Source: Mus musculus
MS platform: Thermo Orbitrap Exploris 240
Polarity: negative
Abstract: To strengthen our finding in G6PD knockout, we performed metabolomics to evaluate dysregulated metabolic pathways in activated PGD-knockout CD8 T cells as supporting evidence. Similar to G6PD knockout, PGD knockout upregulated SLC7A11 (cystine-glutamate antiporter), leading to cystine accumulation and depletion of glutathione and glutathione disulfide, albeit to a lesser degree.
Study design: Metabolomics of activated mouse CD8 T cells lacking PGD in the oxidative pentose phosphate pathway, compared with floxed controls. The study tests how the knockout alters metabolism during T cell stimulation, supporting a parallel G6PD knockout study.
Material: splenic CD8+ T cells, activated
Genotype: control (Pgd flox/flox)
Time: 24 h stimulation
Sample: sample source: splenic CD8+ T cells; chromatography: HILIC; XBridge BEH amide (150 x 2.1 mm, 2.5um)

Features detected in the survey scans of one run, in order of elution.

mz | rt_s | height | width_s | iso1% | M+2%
196.895 | 1076 | 2.1e5 | 32 | - | -
195.906 | 1076 | 1.7e5 | 73 | - | -
173.009 | 1076 | 3.4e4 | 170 | - | -
356.860 | 1078 | 3.0e4 | 122 | - | -
194.946 | 1080 | 2.5e5 | 50 | - | -
176.936 | 1080 | 1.6e5 | 52 | - | -
121.030 | 1083 | 2.2e5 | 16 | - | -
172.958 | 1089 | 5.5e5 | 30 | - | -
125.900 | 1089 | 2.9e4 | 9 | - | -
274.873 | 1103 | 1.3e5 | 119 | - | -
198.984 | 1103 | 1.3e5 | 138 | - | -
195.906 | 1110 | 1.8e5 | 37 | - | -
194.947 | 1112 | 2.7e5 | 43 | - | -
141.017 | 1124 | 5.6e5 | 5 | - | -
174.952 | 1128 | 2.7e4 | 76 | - | -
172.958 | 1130 | 5.7e5 | 20 | - | -
141.017 | 1130 | 5.7e5 | 18 | - | -
195.906 | 1141 | 1.7e5 | 39 | - | -
119.017 | 1146 | 1.8e5 | 39 | - | -
217.003 | 1164 | 1.2e5 | 225 | - | -
89.024 | 1174 | 5.4e5 | 13 | - | -
